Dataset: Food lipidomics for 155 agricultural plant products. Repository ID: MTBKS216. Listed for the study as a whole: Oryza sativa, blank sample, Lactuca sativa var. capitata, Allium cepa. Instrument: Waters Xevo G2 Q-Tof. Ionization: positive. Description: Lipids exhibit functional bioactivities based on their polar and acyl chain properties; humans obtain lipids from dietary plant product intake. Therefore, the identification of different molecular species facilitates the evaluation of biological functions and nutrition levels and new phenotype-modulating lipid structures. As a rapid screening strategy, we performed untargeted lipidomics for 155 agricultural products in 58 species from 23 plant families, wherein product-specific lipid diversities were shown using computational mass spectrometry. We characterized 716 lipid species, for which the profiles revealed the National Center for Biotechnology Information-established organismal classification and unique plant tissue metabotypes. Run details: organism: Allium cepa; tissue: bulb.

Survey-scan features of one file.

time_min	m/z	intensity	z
3.39	756.533	3.3e2	-
3.41	188.959	8.6e2	-
3.41	171.151	3.2e2	-
3.42	688.509	5.2e2	-
3.42	915.789	2.8e2	-
3.44	149.929	9.3e2	-
3.44	615.397	6.0e2	-
3.44	714.519	4.4e2	-
3.44	741.538	3.2e2	-
3.44	421.329	3.1e2	-
3.44	111.119	2.5e2	-
3.45	708.506	4.1e2	-
3.45	710.478	3.6e2	-
3.45	144.983	3.5e2	-
3.45	668.510	8.0e2	-
3.46	279.154	4.3e2	-
3.46	414.432	3.8e2	-
3.46	706.547	3.6e2	-
3.46	129.098	2.4e2	-
3.46	1078.644	7.4e2	-
3.46	798.580	3.8e2	-
3.46	207.160	2.9e2	-
3.46	306.281	2.4e2	-
3.47	690.516	3.0e2	-
3.47	130.051	2.7e2	-
3.47	716.526	3.3e2	-
3.47	762.494	3.2e2	-
3.47	707.550	2.7e2	-
3.47	551.437	2.5e2	-
3.47	758.546	2.5e2	-
3.48	722.506	4.5e2	-
3.48	386.286	4.4e2	-
3.48	724.539	3.7e2	-
3.48	171.144	2.4e2	-
3.48	371.314	4.3e2	-
3.48	443.389	2.6e2	-
3.48	408.352	2.6e2	-
3.49	147.934	9.1e2	-
3.49	758.575	3.9e2	-
3.49	784.552	3.1e2	-
3.49	144.981	3.0e2	-
3.50	170.128	8.6e2	-
3.50	371.307	4.9e2	-
3.50	762.507	3.9e2	-
3.50	420.309	3.2e2	-
3.51	167.036	6.0e2	-
3.51	702.511	5.0e2	-
3.51	399.363	4.6e2	-
3.51	643.548	3.4e2	-
3.51	756.503	2.7e2	-
3.51	764.522	2.6e2	-
3.51	722.518	4.9e2	-
3.51	758.564	3.7e2	-
3.51	613.481	2.9e2	-
3.52	714.514	6.8e2	-
3.52	834.523	5.5e2	-
3.52	642.521	4.1e2	-
3.52	306.280	3.7e2	-
3.52	975.551	2.4e2	-
3.53	688.488	6.9e2	-
3.53	111.091	2.9e2	-
3.53	855.496	7.0e2	-
3.53	712.534	6.3e2	-
3.54	689.502	5.4e2	-
3.54	895.604	4.9e2	-
3.54	668.546	4.3e2	-
3.54	774.565	4.3e2	-
3.54	702.495	4.2e2	-
3.54	724.528	3.2e2	-
3.54	339.340	5.8e2	-
3.54	713.523	5.3e2	-
3.54	129.103	3.6e2	-
3.54	561.473	2.8e2	-
3.55	895.621	4.8e2	1
3.55	801.587	3.3e2	-
3.55	838.519	3.2e2	-
3.55	713.497	2.6e2	-
3.55	445.367	2.4e2	-
3.55	279.159	5.3e2	-
3.55	1038.661	3.4e2	-
3.55	775.581	3.1e2	-
3.55	199.166	2.7e2	-
3.55	756.546	2.4e2	-
3.56	688.530	7.7e2	-
3.56	822.516	3.7e2	-
3.56	839.551	2.5e2	-
3.56	876.568	6.5e2	1
3.56	745.560	5.2e2	-
3.56	823.544	2.4e2	-
3.57	241.194	4.0e2	-
3.57	838.554	6.8e2	-
3.57	561.486	5.5e2	-
3.57	690.495	4.1e2	-
3.57	209.086	3.7e2	-
3.58	147.931	9.1e2	-
3.58	392.290	6.0e2	-
3.58	712.499	4.5e2	-
3.58	171.148	5.9e2	-
3.58	710.476	3.0e2	-
3.58	801.596	2.4e2	1
3.59	710.492	4.9e2	-
3.59	599.508	3.7e2	-
3.59	779.537	3.5e2	-
3.59	118.086	4.3e2	-
3.59	724.536	2.8e2	-
3.60	744.577	5.2e2	-
3.60	399.344	4.0e2	-
3.61	207.160	3.3e2	-
3.61	209.082	3.0e2	-
3.61	558.505	9.0e2	-
3.61	149.929	7.7e2	-
3.61	738.501	6.8e2	1
3.61	279.157	5.7e2	-
3.62	778.540	6.8e2	-
3.62	167.032	4.3e2	-
3.62	538.487	3.6e2	-
3.62	574.499	3.0e2	-
3.62	865.546	4.5e2	-
3.62	587.512	4.5e2	-
3.62	762.536	4.3e2	-
3.62	865.579	4.0e2	-
3.62	848.534	4.0e2	-
3.62	770.561	2.7e2	-
3.62	712.485	2.6e2	-
3.63	559.515	4.4e2	-
3.63	144.982	2.6e2	-
3.63	392.285	8.3e2	-
3.63	587.497	4.1e2	-
3.63	573.475	3.7e2	-
3.63	779.522	3.2e2	-
3.64	698.510	7.2e2	-
3.65	573.501	4.4e2	-
3.65	763.537	2.6e2	-
3.65	756.529	2.5e2	-
3.66	850.445	6.2e2	-
3.66	1474.080	6.0e2	-
3.66	771.524	5.3e2	-
3.66	167.036	4.3e2	-
3.68	801.562	5.6e2	-
3.68	279.161	5.6e2	-
3.68	774.580	5.5e2	-
3.68	171.152	3.2e2	-
3.69	801.596	9.4e2	-
3.69	702.537	9.2e2	-
3.69	339.287	6.8e2	-
3.69	851.430	6.0e2	-
3.69	615.500	5.7e2	-
3.69	776.593	4.5e2	-
3.69	759.571	4.4e2	1
3.72	798.561	8.7e2	1
3.72	788.603	4.2e2	-
3.75	1489.107	3.9e2	-
3.77	1452.072	7.4e2	-
3.77	783.546	7.3e2	-
3.77	428.374	7.0e2	-
3.77	752.506	3.0e2	1
3.81	778.560	5.3e2	-
3.81	758.547	4.3e2	-
3.81	1448.126	4.0e2	-
3.81	740.518	3.9e2	-
3.81	863.635	2.7e2	-
3.83	188.959	9.7e2	-
3.83	738.487	7.0e2	-
3.83	1482.080	3.4e2	-
3.83	812.543	2.6e2	-
3.84	700.519	9.2e2	-
3.84	866.574	4.3e2	-
3.84	853.448	2.7e2	-
3.85	190.952	6.6e2	-
3.85	167.038	4.9e2	-
3.85	1491.062	2.5e2	-
3.85	719.497	5.1e2	-
3.85	690.515	4.1e2	-
3.85	419.312	3.2e2	-
3.87	824.445	2.5e2	-
3.89	147.933	9.2e2	-
3.89	618.516	6.3e2	-
3.90	773.547	7.7e2	-
3.90	779.555	7.2e2	-
3.90	771.574	3.6e2	-
3.94	859.539	7.8e2	-
3.95	798.575	8.2e2	-
3.95	758.533	7.9e2	-
3.95	943.444	3.3e2	-
3.97	816.572	2.6e2	-
3.99	782.787	4.1e2	-
3.99	763.523	3.4e2	-
4.01	762.505	8.7e2	-
4.05	783.417	6.5e2	-
4.05	767.526	4.2e2	-
4.05	710.471	3.6e2	-
4.05	184.074	3.2e2	-
4.07	188.958	7.0e2	-
4.07	956.591	3.4e2	-
4.07	814.567	2.4e2	-
4.10	776.603	8.7e2	-
4.10	778.574	3.5e2	-
4.10	852.548	2.7e2	-
4.12	601.514	8.3e2	1
4.12	337.269	6.2e2	-
